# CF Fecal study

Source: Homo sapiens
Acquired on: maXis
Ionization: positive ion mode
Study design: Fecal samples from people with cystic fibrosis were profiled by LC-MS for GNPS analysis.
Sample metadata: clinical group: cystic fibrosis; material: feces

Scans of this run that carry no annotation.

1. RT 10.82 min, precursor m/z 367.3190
m/z	интенсивность
367.318	100
365.302	15

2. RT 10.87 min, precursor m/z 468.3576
m/z	интенсивность
468.356	100
466.532	12
384.233	4
137.057	2

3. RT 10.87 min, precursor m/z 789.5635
m/z	интенсивность
789.564	100
787.568	2
786.597	3
785.584	2
768.583	2
448.291	2
447.287	5
433.289	4
416.285	6
415.283	12
398.274	3
397.272	10
358.281	6
357.278	6
339.289	2
276.201	2
185.079	3
184.072	11

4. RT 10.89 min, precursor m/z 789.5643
m/z	интенсивность
789.563	100
787.601	3
786.585	3
785.583	5
769.576	3
768.587	4
732.559	3
643.531	4
433.299	3
416.284	5
415.282	9
399.281	3
398.275	3
397.272	6
358.281	5
357.278	3
211.047	3
184.074	10

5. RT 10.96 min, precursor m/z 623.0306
m/z	интенсивность
623.031	78
540.004	100
477.984	62
477.322	26
455.987	50
415.973	61
414.985	24
413.978	27
393.969	38
351.953	44
349.241	28
312.952	28
311.295	30
292.919	41
289.941	30
280.154	23
186.964	27
161.129	28

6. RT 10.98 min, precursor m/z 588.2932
m/z	интенсивность
588.292	40
586.280	6
585.566	3
585.411	5
515.262	5
303.165	4
302.156	13
301.155	100
299.138	8
289.149	6
288.147	19
274.124	4
273.159	6
273.119	4
259.144	3
229.132	4
197.132	4
158.103	6

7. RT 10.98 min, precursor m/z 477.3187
m/z	интенсивность
477.317	100
284.289	28
256.261	16
228.229	20

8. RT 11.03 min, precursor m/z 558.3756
m/z	интенсивность
558.375	55
501.370	39
500.368	47
448.269	27
388.246	30
367.264	25
305.176	38
276.126	19
255.140	73
254.139	50
239.093	21
236.124	100
218.125	17
208.133	31
197.081	81
190.123	43
107.048	26
101.070	19

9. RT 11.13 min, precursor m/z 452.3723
m/z	интенсивность
415.268	5
414.268	32
413.266	100
322.235	3
229.122	4
228.122	8
210.112	10
182.115	4
164.107	3
136.112	4

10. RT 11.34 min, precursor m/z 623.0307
m/z	интенсивность
623.032	100
621.490	33
620.490	45
605.607	31
604.602	54
603.533	47
558.018	46
540.006	88
477.988	48
475.993	40
413.982	29
393.970	83
340.356	36
339.289	94
331.952	67
289.943	46
264.266	58
246.911	43

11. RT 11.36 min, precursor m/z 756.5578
m/z	интенсивность
756.558	100
339.284	7
184.074	14

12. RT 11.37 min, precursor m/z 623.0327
m/z	интенсивность
623.032	100
620.385	32
605.607	34
604.593	65
603.525	42
586.587	38
558.014	45
541.003	30
540.003	70
477.987	41
475.991	25
415.969	31
413.982	31
393.970	44
294.172	35
265.268	24
264.270	66
188.139	33

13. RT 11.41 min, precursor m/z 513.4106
m/z	интенсивность
513.411	100
511.561	13
510.559	14
493.553	2

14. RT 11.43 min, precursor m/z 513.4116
m/z	интенсивность
513.412	100
511.565	16
510.559	19
492.550	4
255.285	6
254.283	4
147.117	4
142.939	5

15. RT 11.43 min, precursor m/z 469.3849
m/z	интенсивность
469.386	100
467.536	12
466.532	18

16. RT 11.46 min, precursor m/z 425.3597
m/z	интенсивность
425.361	100

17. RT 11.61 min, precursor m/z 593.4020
m/z	интенсивность
593.403	100
591.388	12
533.378	8
479.264	4
422.255	5
421.260	5
310.309	5
298.286	5
297.278	14
263.240	4
247.242	5
213.077	17
196.070	7
195.064	10
177.169	5
167.068	5
149.061	7
121.070	5

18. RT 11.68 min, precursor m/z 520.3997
m/z	интенсивность
520.399	100
517.343	4
409.286	4
408.276	4
297.146	4
296.149	11
279.137	4
278.138	6
251.148	4
250.145	25
232.133	10
209.122	3
208.132	8
191.104	15
190.125	8
163.111	13
149.095	10
107.089	4

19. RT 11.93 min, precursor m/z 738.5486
m/z	интенсивность
738.549	100
735.466	3

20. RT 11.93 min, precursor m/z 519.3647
m/z	интенсивность
519.366	100
517.406	15
270.315	14

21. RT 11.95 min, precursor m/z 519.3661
m/z	интенсивность
519.365	100
517.362	10
517.320	11
270.317	18

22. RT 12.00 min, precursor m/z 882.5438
m/z	интенсивность
882.544	100
880.568	42
880.061	26
558.433	15
557.426	12
514.388	16
513.392	17
293.136	18
249.112	14
247.097	10
221.136	9
210.114	12
188.106	14
177.112	16
166.089	16
149.096	15
144.076	46
133.085	37

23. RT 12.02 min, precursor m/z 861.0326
m/z	интенсивность
861.035	100
859.054	15
858.551	32
858.053	26
558.423	8
557.418	8
513.396	7
293.139	19
291.121	7
249.110	11
210.119	14
188.103	20
177.113	11
166.091	14
150.104	7
149.096	23
144.077	13
133.086	17

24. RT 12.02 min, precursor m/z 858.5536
m/z	интенсивность
858.552	100
856.575	39
856.072	21
855.580	43
558.425	28
557.422	40
513.394	26
293.141	30
265.178	16
249.117	18
247.096	21
188.105	40
177.111	33
166.089	48
149.096	56
144.077	27
133.085	46
102.069	16

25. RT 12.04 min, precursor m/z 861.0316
m/z	интенсивность
861.029	100
859.055	14
858.657	8
858.552	51
858.053	33
558.420	9
557.420	14
513.394	7
293.140	14
254.149	8
249.111	7
210.115	8
188.104	28
177.110	7
166.089	19
149.099	12
144.076	9
133.085	17

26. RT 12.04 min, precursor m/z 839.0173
m/z	интенсивность
839.017	100
837.042	19
836.536	42
836.038	27
789.450	6
559.439	6
558.420	7
557.416	14
513.393	13
293.137	7
249.112	12
210.119	7
188.105	9
177.112	7
166.087	24
149.096	12
144.077	8
133.084	11

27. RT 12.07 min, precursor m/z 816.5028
m/z	интенсивность
816.504	100
814.529	61
814.022	43
813.555	7
813.057	7
812.554	5
557.414	10
513.392	11
293.138	9
221.139	6
210.118	6
188.104	17
177.112	9
166.088	12
149.097	17
144.077	23
133.085	10
117.089	6

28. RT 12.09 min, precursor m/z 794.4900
m/z	интенсивность
794.492	100
792.513	32
792.013	40
783.995	4
558.424	4
557.418	7
514.402	3
513.394	8
293.142	5
249.114	9
232.131	3
188.102	6
177.112	10
166.090	13
149.095	13
144.077	14
133.087	5
99.042	4

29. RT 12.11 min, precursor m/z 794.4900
m/z	интенсивность
794.491	100
792.514	29
792.013	29
558.419	3
557.423	3
514.398	3
293.138	5
265.166	3
249.113	5
247.097	3
221.137	3
188.103	6
177.113	6
166.090	9
150.100	3
149.096	14
144.076	5
133.087	6

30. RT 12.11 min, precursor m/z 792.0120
m/z	интенсивность
792.012	100
790.034	21
789.535	21
557.418	20
514.397	8
513.389	19
294.140	8
293.137	21
249.112	31
221.139	16
215.092	8
210.119	13
188.104	17
177.112	23
166.090	27
149.096	37
144.076	43
133.087	49

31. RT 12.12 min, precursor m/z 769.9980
m/z	интенсивность
769.998	100
768.026	14
767.516	13
767.142	6
557.417	13
546.303	8
513.391	13
293.140	17
249.115	18
221.138	6
210.115	6
188.115	7
177.113	7
166.089	19
163.110	9
149.096	26
144.077	19
133.085	19

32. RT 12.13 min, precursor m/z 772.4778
m/z	интенсивность
772.477	100
770.500	16
770.000	18
761.481	3
558.416	1
557.415	2
546.787	2
513.397	3
293.138	3
289.133	1
249.113	4
188.103	3
177.112	2
166.090	4
163.111	1
149.096	6
144.077	4
133.085	3

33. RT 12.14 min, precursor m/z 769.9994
m/z	интенсивность
770.001	100
768.018	10
767.519	16
557.418	9
514.398	7
513.390	10
294.144	10
293.138	18
249.112	22
247.094	8
232.128	9
188.105	11
177.113	14
166.089	26
163.113	9
149.096	27
144.078	28
133.086	21

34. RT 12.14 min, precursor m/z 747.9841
m/z	интенсивность
747.982	100
746.020	18
745.502	22
745.422	12
558.425	15
557.416	22
513.396	18
293.137	29
250.121	18
249.113	32
247.098	15
188.104	18
177.111	35
166.089	35
163.114	13
149.096	51
144.077	27
133.084	25

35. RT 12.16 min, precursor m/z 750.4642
m/z	интенсивность
750.465	100
748.494	16
747.985	24
739.972	2
739.466	3
558.419	3
557.418	4
513.394	3
294.139	3
293.139	7
249.112	5
188.104	3
177.113	3
166.091	7
149.096	9
144.077	6
133.086	4
99.044	3

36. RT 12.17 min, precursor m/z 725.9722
m/z	интенсивность
725.973	100
723.556	57
723.496	21
722.552	76
718.458	11
717.959	12
557.422	15
513.393	17
293.139	22
249.112	29
221.136	14
177.112	19
166.091	35
163.110	11
149.097	38
144.078	23
133.087	27
99.044	11

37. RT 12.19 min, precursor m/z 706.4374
m/z	интенсивность
706.437	100
704.464	30
703.960	38
699.374	4
695.950	8
695.449	5
684.568	4
513.388	7
293.139	8
266.275	4
265.271	7
249.113	6
210.118	6
177.113	5
166.089	8
149.097	17
144.075	11
133.085	4

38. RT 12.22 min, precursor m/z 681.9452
m/z	интенсивность
681.946	100
679.475	20
673.941	16
673.434	16
557.421	26
513.389	31
458.245	24
293.137	54
249.113	16
221.137	22
188.104	21
177.112	31
166.089	24
163.113	21
150.097	17
149.095	71
144.075	31
133.087	25

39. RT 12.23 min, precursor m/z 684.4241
m/z	интенсивность
684.424	100
682.631	8
682.447	15
681.946	24
673.428	5
513.397	3
458.239	3
293.137	7
276.155	4
249.115	4
221.136	3
177.114	4
166.090	3
150.099	4
149.097	8
144.078	6
133.087	8
99.044	5

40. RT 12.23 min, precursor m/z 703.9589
m/z	интенсивность
703.958	100
701.988	15
701.485	25
695.949	27
695.443	16
683.573	14
520.509	19
513.388	15
293.138	25
282.287	14
265.271	26
264.269	44
249.112	26
177.111	18
166.089	25
149.096	33
144.077	25
99.044	14

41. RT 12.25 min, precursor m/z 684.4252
m/z	интенсивность
684.421	100
682.637	19
682.449	28
681.946	29
681.660	7
673.928	8
673.433	7
513.392	15
293.137	7
280.259	6
262.251	7
245.227	7
188.099	7
166.095	7
149.097	22
144.077	10
133.087	11
99.045	10

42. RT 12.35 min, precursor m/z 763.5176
m/z	интенсивность
763.518	9
761.537	5
760.515	4
725.413	6
663.443	4
649.386	4
598.459	8
597.459	15
495.274	4
117.088	4
102.125	10
102.073	12
101.071	100
97.074	7

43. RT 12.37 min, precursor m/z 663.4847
m/z	интенсивность
663.489	100
645.497	6
608.395	5
607.389	16
577.466	4
576.463	11
551.327	7
496.270	9
495.266	25
440.203	7
439.204	20
435.285	4
422.266	4
421.268	19
384.143	6
383.142	8
334.233	6
128.031	5

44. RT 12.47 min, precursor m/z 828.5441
m/z	интенсивность
594.501	5
334.169	7
169.112	6
167.096	13
166.098	100
165.114	36
164.116	15
164.082	8
162.103	7
148.087	13
124.087	7

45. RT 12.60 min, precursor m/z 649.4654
m/z	интенсивность
649.465	100
647.524	5
647.444	32
537.343	7
535.320	12
477.311	5
425.214	16
407.202	7
357.279	5
279.224	8
214.079	5
213.076	20
123.115	7

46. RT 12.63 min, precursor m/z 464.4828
m/z	интенсивность
464.482	100
446.471	5

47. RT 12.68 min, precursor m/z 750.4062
m/z	интенсивность
748.519	14
747.503	18
746.549	5
713.391	3
712.383	25
711.381	65
710.385	50
709.380	100
696.355	3
695.350	5
693.345	9
689.482	3
688.521	4
575.352	3
554.415	4
424.264	3
397.256	4
251.092	9

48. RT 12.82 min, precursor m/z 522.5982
m/z	интенсивность
522.597	100
270.318	3

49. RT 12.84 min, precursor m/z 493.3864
m/z	интенсивность
493.388	100
381.262	10
270.318	4
242.282	5

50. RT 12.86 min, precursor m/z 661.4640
m/z	интенсивность
661.465	29
659.503	60
658.500	100
601.449	7
547.379	10
546.376	21
489.312	5
435.251	5
434.254	15
378.192	5
373.269	6
357.282	5
355.264	21
264.267	11
226.074	8
225.074	22
207.064	7
161.127	7

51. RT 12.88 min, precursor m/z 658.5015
m/z	интенсивность
658.502	100
656.524	7
656.473	6
638.522	5
547.382	10
546.373	19
435.252	9
434.251	18
413.300	6
322.129	6
309.259	4
308.257	8
304.115	4
251.238	6
233.225	4
225.076	9
145.061	5
121.102	5

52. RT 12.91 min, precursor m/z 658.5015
m/z	интенсивность
658.502	100
656.484	4
637.515	8
547.376	9
546.371	19
469.351	4
435.246	5
434.250	20
355.260	5
309.262	5
308.255	5
293.175	4
281.266	5
251.236	9

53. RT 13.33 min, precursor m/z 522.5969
m/z	интенсивность
522.597	100
270.318	3

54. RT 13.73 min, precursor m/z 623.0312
m/z	интенсивность
623.036	100
541.008	25
540.005	70
477.988	58
475.993	26
455.993	37
435.982	30
415.979	37
413.981	44
411.984	25
393.971	45
373.961	29
353.953	36
351.964	24
331.948	49
310.935	25
291.955	32
290.919	24

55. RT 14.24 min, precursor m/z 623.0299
m/z	интенсивность
623.030	71
558.013	41
541.001	16
540.007	100
477.990	32
475.996	24
455.986	46
415.970	21
414.974	15
413.980	30
393.969	28
371.970	16
351.955	23
331.957	18
311.943	24
309.952	15
287.941	18
245.936	18

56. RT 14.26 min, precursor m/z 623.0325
m/z	интенсивность
623.030	100
558.018	30
541.000	19
540.007	71
496.016	14
477.988	53
475.990	54
455.986	43
415.980	19
413.975	29
393.968	24
351.959	20
349.966	25
331.955	45
289.941	25
204.982	14
125.991	23
103.005	14

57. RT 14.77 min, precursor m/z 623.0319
m/z	интенсивность
623.034	100
558.015	32
540.007	68
477.990	37
475.990	33
455.987	37
415.965	18
413.983	26
394.975	16
393.972	53
353.958	15
350.947	20
336.934	16
333.961	20
290.926	18
289.944	29
287.954	20
125.990	19
